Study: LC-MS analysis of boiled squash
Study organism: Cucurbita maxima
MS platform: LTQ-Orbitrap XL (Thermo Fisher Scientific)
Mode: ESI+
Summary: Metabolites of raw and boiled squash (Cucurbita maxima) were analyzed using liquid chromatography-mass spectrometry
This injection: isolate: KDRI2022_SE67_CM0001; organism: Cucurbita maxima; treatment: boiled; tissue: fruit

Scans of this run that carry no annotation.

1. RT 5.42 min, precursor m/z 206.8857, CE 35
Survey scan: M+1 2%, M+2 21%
mz | I(rel)
122.888 | 100

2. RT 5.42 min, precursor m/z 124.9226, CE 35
mz | I(rel)
80.853 | 11
83.334 | 17
84.981 | 62
92.331 | 100
96.078 | 16
97.120 | 30
100.504 | 23
108.184 | 37
116.168 | 23

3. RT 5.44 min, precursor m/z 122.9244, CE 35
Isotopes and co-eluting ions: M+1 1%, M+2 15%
mz | I(rel)
88.065 | 62
105.070 | 100

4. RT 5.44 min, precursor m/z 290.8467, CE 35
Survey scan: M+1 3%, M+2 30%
mz | I(rel)
123.003 | 4
206.854 | 100

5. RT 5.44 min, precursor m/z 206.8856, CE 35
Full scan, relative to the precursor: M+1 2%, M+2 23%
mz | I(rel)
123.012 | 100

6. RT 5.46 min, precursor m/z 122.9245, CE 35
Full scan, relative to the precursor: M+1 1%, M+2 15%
mz | I(rel)
78.308 | 56
84.189 | 23
92.196 | 80
96.993 | 40
101.110 | 100
106.177 | 68

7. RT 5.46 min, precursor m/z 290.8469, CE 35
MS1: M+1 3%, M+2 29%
mz | I(rel)
122.906 | 4
206.844 | 100

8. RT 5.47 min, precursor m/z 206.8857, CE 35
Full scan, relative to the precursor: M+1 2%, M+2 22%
mz | I(rel)
122.881 | 100

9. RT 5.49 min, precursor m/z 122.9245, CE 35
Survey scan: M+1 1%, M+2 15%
mz | I(rel)
92.340 | 100
100.946 | 11
114.610 | 25
116.776 | 5
118.385 | 5

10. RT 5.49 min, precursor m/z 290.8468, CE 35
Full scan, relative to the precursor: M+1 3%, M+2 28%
mz | I(rel)
122.937 | 3
206.877 | 100

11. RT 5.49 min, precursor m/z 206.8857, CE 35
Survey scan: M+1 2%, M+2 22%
mz | I(rel)
122.935 | 100

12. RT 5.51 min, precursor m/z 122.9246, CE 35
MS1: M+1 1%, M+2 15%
mz | I(rel)
57.928 | 7
84.083 | 38
86.049 | 8
100.982 | 24
117.156 | 100
118.152 | 4

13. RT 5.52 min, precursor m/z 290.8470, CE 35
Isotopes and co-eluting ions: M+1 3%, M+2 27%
mz | I(rel)
122.970 | 5
206.787 | 100

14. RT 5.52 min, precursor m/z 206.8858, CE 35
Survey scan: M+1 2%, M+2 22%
mz | I(rel)
122.919 | 100

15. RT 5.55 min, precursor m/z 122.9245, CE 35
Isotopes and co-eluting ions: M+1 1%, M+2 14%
mz | I(rel)
67.031 | 5
78.100 | 30
84.102 | 13
85.050 | 4
92.103 | 100
106.090 | 16
113.022 | 5
117.014 | 20
118.080 | 6

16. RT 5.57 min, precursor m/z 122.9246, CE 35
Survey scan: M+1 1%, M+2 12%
mz | I(rel)
94.014 | 39
95.110 | 100
102.074 | 19
103.943 | 76
105.074 | 60

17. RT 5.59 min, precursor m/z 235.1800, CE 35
mz | I(rel)
86.061 | 100
87.088 | 5

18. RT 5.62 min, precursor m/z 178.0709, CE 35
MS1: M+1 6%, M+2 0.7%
mz | I(rel)
114.071 | 5
132.104 | 5
142.034 | 6
160.040 | 100
161.122 | 5

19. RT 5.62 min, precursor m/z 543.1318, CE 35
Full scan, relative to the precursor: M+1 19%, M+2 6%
mz | I(rel)
200.172 | 95
201.219 | 37
283.268 | 18
332.747 | 24
366.435 | 51
370.042 | 40
372.918 | 19
381.230 | 28
442.813 | 26
445.414 | 26
482.215 | 13
492.121 | 53
498.377 | 62
510.293 | 36
524.010 | 16
524.910 | 65
526.199 | 100
526.848 | 24
530.090 | 97

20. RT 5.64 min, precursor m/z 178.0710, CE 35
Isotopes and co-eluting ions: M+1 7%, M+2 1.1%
mz | I(rel)
114.063 | 5
132.128 | 5
142.098 | 5
159.985 | 100
161.031 | 6

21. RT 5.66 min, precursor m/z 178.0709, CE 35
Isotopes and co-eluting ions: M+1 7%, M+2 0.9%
mz | I(rel)
114.045 | 5
132.082 | 6
142.101 | 5
160.041 | 100
161.137 | 5

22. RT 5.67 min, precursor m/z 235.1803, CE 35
mz | I(rel)
86.062 | 100

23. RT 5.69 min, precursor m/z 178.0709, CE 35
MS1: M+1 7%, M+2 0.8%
mz | I(rel)
98.123 | 2
114.040 | 5
132.062 | 6
142.030 | 5
160.054 | 100
161.020 | 6

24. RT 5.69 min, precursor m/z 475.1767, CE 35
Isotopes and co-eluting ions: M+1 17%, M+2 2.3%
mz | I(rel)
163.165 | 22
175.083 | 88
176.029 | 44
195.206 | 39
224.962 | 11
267.740 | 48
295.205 | 14
312.000 | 18
324.163 | 34
325.074 | 21
337.143 | 100
337.865 | 38
343.233 | 50
359.254 | 62
368.946 | 79
376.045 | 15
454.953 | 11
455.990 | 81
456.972 | 22
458.244 | 19

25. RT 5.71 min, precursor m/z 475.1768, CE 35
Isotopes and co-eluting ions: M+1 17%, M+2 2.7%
mz | I(rel)
174.978 | 74
295.987 | 13
303.071 | 28
342.147 | 58
377.124 | 43
441.176 | 38
456.733 | 100

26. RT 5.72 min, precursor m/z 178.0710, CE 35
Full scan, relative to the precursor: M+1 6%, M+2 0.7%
mz | I(rel)
114.119 | 5
132.028 | 5
142.010 | 5
160.029 | 100
161.064 | 6

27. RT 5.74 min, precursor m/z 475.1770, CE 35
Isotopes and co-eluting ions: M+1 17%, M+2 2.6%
mz | I(rel)
163.053 | 9
181.219 | 8
288.803 | 21
312.098 | 9
325.037 | 65
338.150 | 20
342.851 | 24
360.965 | 69
405.174 | 29
419.130 | 16
455.186 | 19
456.015 | 54
457.182 | 100

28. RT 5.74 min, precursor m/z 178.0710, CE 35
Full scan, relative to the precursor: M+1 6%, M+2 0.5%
mz | I(rel)
114.003 | 5
132.022 | 6
142.023 | 5
159.995 | 100
161.024 | 6

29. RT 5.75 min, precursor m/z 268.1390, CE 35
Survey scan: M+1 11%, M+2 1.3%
mz | I(rel)
88.035 | 9
106.032 | 100
148.129 | 11
184.151 | 3
202.121 | 3
206.118 | 3
214.148 | 4
232.153 | 33
250.103 | 44

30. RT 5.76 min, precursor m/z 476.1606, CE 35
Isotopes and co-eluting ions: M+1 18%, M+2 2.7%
mz | I(rel)
134.013 | 5
162.989 | 57
181.014 | 28
216.147 | 7
217.113 | 4
278.116 | 3
296.226 | 24
306.879 | 8
322.353 | 3
324.796 | 66
342.194 | 11
342.855 | 100
458.043 | 13
